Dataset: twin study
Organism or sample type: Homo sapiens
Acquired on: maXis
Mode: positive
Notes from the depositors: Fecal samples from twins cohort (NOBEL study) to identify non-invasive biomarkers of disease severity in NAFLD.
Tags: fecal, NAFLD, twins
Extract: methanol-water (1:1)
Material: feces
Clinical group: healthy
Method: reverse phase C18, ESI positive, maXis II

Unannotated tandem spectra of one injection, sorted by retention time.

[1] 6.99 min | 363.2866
STRONG: 363.2861 | WEAK: 85.0736 / 95.0837 / 115.0380 / 120.0815 / 146.0195 / 273.1714 / 319.3107 / 335.1285 / 339.2361 / 347.3277 / 361.1284

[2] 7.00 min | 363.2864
STRONG: 363.2900 | WEAK: 95.0860 / 173.1222 / 177.1596 / 179.0889 / 182.9746 / 199.1446 / 223.0185 / 269.0241 / 269.2227 / 306.1283 / 319.1859 / 334.1678 / 339.2176 / 361.2726

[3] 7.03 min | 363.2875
STRONG: 363.2858 | WEAK: 81.0333 / 98.0911 / 109.0989 / 175.0820 / 207.1232 / 247.0082 / 281.1050 / 312.1761 / 333.1108

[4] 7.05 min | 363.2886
STRONG: 363.2881 | WEAK: 120.0652 / 123.1127 / 149.1047 / 149.1259 / 167.1504 / 187.1381 / 196.0646 / 259.1109 / 266.0023 / 284.2395 / 293.1363 / 304.1015 / 307.2596 / 348.0923 / 360.7886

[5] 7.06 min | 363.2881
STRONG: 363.2849 | WEAK: 82.9442 / 119.0149 / 149.1273 / 187.9853 / 318.2957 / 321.1161 / 361.1660

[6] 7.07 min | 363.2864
STRONG: 363.2871 | WEAK: 111.0796 / 116.0772 / 169.0871 / 196.0577 / 197.1281 / 201.1558 / 202.8615 / 207.2313 / 211.0573 / 218.8727 / 249.1748 / 251.1782 / 255.0508 / 263.2002 / 263.2365 / 283.2694 / 289.0814 / 303.1878 / 303.3010 / 305.2298 / 308.3130 / 320.1280 / 325.1356 / 339.2206 / 343.3141

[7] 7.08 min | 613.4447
STRONG: 328.2334 / 611.4296 / 613.4465 | WEAK: 81.0674 / 119.0849 / 123.0857 / 125.0938 / 145.1032 / 184.0848 / 186.1321 / 195.9922 / 202.0869 / 210.0991 / 261.2146 / 263.2273 / 264.2657 / 275.1747 / 279.2297 / 299.2485 / 301.1590 / 327.2255 / 329.2298 / 333.1960 / 334.2052 / 336.2268 / 337.2378 / 356.1332 / 357.2037 / 360.2163 / 361.3099 / 380.1638 / 437.2845 / 453.3693 / 538.8964 / 597.4454 / 600.5164

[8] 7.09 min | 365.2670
STRONG: 363.2867 / 365.2671

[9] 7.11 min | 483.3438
STRONG: 319.2692 / 483.3434 | WEAK: 85.0310 / 142.9766 / 150.9704 / 157.9990 / 186.0615 / 188.9983 / 192.8707 / 197.1213 / 199.0607 / 209.1300 / 227.0455 / 227.1046 / 227.8713 / 229.1091 / 250.9437 / 268.1202 / 279.0501 / 311.2487 / 320.2463 / 348.2968 / 380.9877 / 399.1835 / 409.3067 / 416.0384 / 434.0518 / 441.3401 / 447.9631 / 453.0714 / 453.0947 / 457.2817 / 468.2934 / 480.3490 / 481.3190 / 481.3550

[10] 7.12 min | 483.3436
STRONG: 483.3448 | WEAK: 95.0030 / 119.9711 / 144.9748 / 152.0721 / 157.9627 / 180.0200 / 183.9789 / 191.0362 / 194.8338 / 205.1649 / 215.0333 / 227.1622 / 234.9016 / 244.8685 / 245.1537 / 290.9574 / 297.1807 / 313.0917 / 313.2621 / 319.2646 / 327.9435 / 349.1629 / 351.1922 / 388.3108 / 395.1782 / 397.3069 / 425.3161 / 434.3636 / 436.0745 / 438.3280 / 439.2959 / 480.3554 / 481.2830 / 481.3632 / 481.4220

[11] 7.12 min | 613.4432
STRONG: 613.4470 | WEAK: 95.0823 / 133.1024 / 163.1121 / 172.0451 / 175.1532 / 181.1291 / 195.0994 / 198.0477 / 205.1906 / 212.1675 / 221.1505 / 222.1247 / 229.1008 / 239.0993 / 256.9734 / 265.1420 / 296.1850 / 328.2227 / 330.3276 / 335.2240 / 336.1848 / 337.2343 / 348.1270 / 366.1725 / 401.2865 / 411.2335 / 423.3151 / 451.7034 / 469.2738 / 500.4126 / 519.4104 / 582.4840 / 600.4987 / 610.4140 / 611.4310

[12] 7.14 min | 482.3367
STRONG: 482.3337 | WEAK: 113.0605 / 137.0838 / 140.0613 / 140.9852 / 153.9971 / 162.0918 / 165.1272 / 166.9944 / 171.0663 / 182.9941 / 184.1499 / 195.0032 / 199.0420 / 233.0760 / 237.1021 / 251.1252 / 253.2004 / 269.2102 / 311.2863 / 319.2513 / 324.0062 / 352.9311 / 352.9767 / 401.3458 / 412.9942 / 421.1437 / 449.2643 / 475.3733 / 479.3627 / 480.3549

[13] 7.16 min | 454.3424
STRONG: 454.3416 | WEAK: 123.0778 / 137.0527 / 139.0708 / 141.0416 / 146.1033 / 148.9614 / 151.0728 / 155.0092 / 166.0893 / 168.0618 / 172.0487 / 175.0753 / 178.1223 / 181.0841 / 187.0359 / 190.0794 / 193.0897 / 205.1254 / 213.0830 / 213.2124 / 225.2201 / 238.1491 / 273.2184 / 305.2762 / 306.2876 / 309.1313 / 327.2211 / 341.1583 / 347.1875 / 372.8017 / 393.0178 / 393.3319 / 413.3463 / 417.4116 / 439.2993

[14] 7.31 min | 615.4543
STRONG: 613.4458 / 615.4567 | WEAK: 81.0672 / 103.0702 / 121.0986 / 123.1181 / 130.0732 / 137.0580 / 139.1125 / 168.0335 / 197.1278 / 199.1379 / 201.1244 / 206.0359 / 209.1486 / 227.1674 / 265.1033 / 271.1048 / 285.9287 / 319.1537 / 324.2892 / 334.2029 / 337.2335 / 379.2977 / 446.3894 / 472.3075 / 481.3582 / 545.3759 / 564.4806 / 595.4415 / 596.2979 / 600.4958 / 600.5707 / 612.4353 / 613.1342 / 613.3181

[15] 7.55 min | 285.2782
STRONG: 229.2098 / 265.2504 / 285.2815 | WEAK: 83.0437 / 85.0959 / 95.0837 / 101.0942 / 103.0769 / 117.0896 / 123.0777 / 139.1142 / 143.1078 / 163.1444 / 165.1556 / 168.1468 / 170.1011 / 171.1390 / 187.1679 / 201.0510 / 201.1543 / 201.1864 / 230.2209 / 230.8617 / 233.2255 / 241.2086 / 245.1404 / 247.2396

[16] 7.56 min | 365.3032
STRONG: 365.3047 | WEAK: 83.0845 / 93.0692 / 129.0892 / 150.0960 / 150.1078 / 169.0659 / 193.1140 / 195.0983 / 265.2502 / 363.1596 / 363.3125

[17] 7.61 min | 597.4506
STRONG: 316.2033 / 595.4360 / 597.4514 | WEAK: 81.0695 / 219.1342 / 247.1357 / 259.1302 / 273.1458 / 317.2011 / 318.2147 / 418.3741

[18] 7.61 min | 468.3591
STRONG: 160.0744 / 465.3754 / 468.3580 | WEAK: 114.9776 / 123.0396 / 161.0778 / 187.0412 / 188.0075 / 208.0640 / 218.8687 / 296.2116 / 305.2853 / 306.1660 / 319.3030 / 333.1754 / 333.2768 / 379.2121 / 384.2166 / 384.3724 / 397.2199 / 429.1745 / 430.1615 / 431.3910 / 440.1524 / 443.3543 / 451.3152 / 454.3679 / 465.3289 / 466.3776

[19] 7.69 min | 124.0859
STRONG: 124.0858 | WEAK: 123.0932 / 124.0338

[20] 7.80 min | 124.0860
STRONG: 124.0850 | WEAK: 123.0940 / 124.0340

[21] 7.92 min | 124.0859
STRONG: 124.0854 | WEAK: 124.0381 / 124.0639 / 124.1266

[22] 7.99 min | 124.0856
STRONG: 124.0860 | WEAK: 83.0567

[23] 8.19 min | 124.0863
STRONG: 124.0853 | WEAK: 83.0591

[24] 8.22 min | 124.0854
STRONG: 124.0852 | WEAK: 123.9616 / 124.0354 / 124.0545

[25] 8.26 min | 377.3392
STRONG: 377.3398 | WEAK: 86.1031 / 112.0435 / 119.0867 / 266.0347 / 357.2561

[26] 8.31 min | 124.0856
STRONG: 124.0862 | WEAK: 83.0587 / 116.9699

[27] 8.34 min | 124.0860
STRONG: 124.0861 | WEAK: 123.0889 / 124.0508

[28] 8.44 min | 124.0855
STRONG: 124.0856 | WEAK: 80.0497 / 81.0443 / 83.0582 / 98.0710

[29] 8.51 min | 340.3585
STRONG: 340.3599 | WEAK: 116.9921 / 144.1372 / 153.1251 / 163.1509 / 186.0785 / 338.3380

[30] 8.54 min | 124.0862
STRONG: 124.0856 | WEAK: 84.0548

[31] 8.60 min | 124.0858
STRONG: 124.0844 | WEAK: 80.0478 / 83.0600

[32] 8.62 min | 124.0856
STRONG: 124.0847 | WEAK: 83.0576 / 107.0629 / 112.0362

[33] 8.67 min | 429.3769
STRONG: 165.0915 / 429.3754 | WEAK: 85.1002 / 149.0976 / 163.1108 / 166.0965 / 175.1123 / 177.0914 / 177.1234 / 191.1082 / 201.1266 / 205.1230 / 219.1420 / 233.1583 / 289.2205 / 303.2317 / 317.2482 / 359.2974 / 401.3433 / 411.3638

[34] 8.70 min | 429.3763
STRONG: 165.0916 / 429.3764 | WEAK: 137.0947 / 149.0979 / 163.1131 / 166.0939 / 177.0916 / 191.1095 / 205.1231 / 219.1390 / 247.1722 / 261.1836 / 275.2056 / 289.2200 / 303.2340 / 373.3149 / 401.3437 / 411.3693

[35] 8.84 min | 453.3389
STRONG: 187.0374 / 453.3383 | WEAK: 188.0421 / 205.0471

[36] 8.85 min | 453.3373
STRONG: 187.0374 / 453.3368 | WEAK: 188.0377 / 205.0486

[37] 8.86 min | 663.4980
STRONG: 663.4998 | WEAK: 100.0664 / 103.0586 / 110.0195 / 128.0288 / 175.1425 / 185.1142 / 187.0247 / 211.0321 / 278.2350 / 279.2317 / 305.2221 / 311.1388 / 334.2398 / 335.2412 / 341.2715 / 347.2716 / 357.2764 / 374.2739 / 391.2537 / 403.2679 / 404.2779 / 419.2090 / 421.2693 / 422.2234 / 422.2699 / 439.2808 / 460.2850 / 520.3846 / 576.4127 / 576.4633 / 577.4697 / 601.4973 / 603.3255 / 646.4875 / 661.4102

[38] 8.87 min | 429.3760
STRONG: 149.0956 / 165.0923 / 429.3748 | WEAK: 83.0822 / 91.0559 / 95.0868 / 105.0661 / 115.0525 / 125.0126 / 135.0826 / 137.0971 / 145.1013 / 163.1139 / 165.0472 / 166.0957 / 167.0680 / 167.0936 / 168.0782 / 173.0983 / 175.0798 / 175.1117 / 176.0755 / 177.0887 / 177.1325 / 191.1103 / 201.1073 / 201.1343 / 205.1238 / 219.1408 / 233.1588 / 247.1575 / 275.2077 / 288.2374 / 303.2299 / 317.2486 / 427.2501

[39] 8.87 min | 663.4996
STRONG: 577.4680 / 663.4972 | WEAK: 109.1024 / 115.0887 / 128.0313 / 189.1156 / 205.1097 / 210.1171 / 238.1608 / 282.2799 / 313.2554 / 333.2480 / 334.2403 / 335.2489 / 341.2340 / 353.1452 / 353.2108 / 355.2807 / 357.2879 / 403.2607 / 405.2609 / 413.2173 / 418.2639 / 421.2818 / 422.2713 / 423.2677 / 435.2921 / 485.2947 / 503.3969 / 530.4621 / 576.4610 / 577.5358 / 619.0165 / 628.3967 / 645.5025 / 660.5244

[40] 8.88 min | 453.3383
STRONG: 187.0384 / 453.3384 | WEAK: 188.0414 / 205.0487
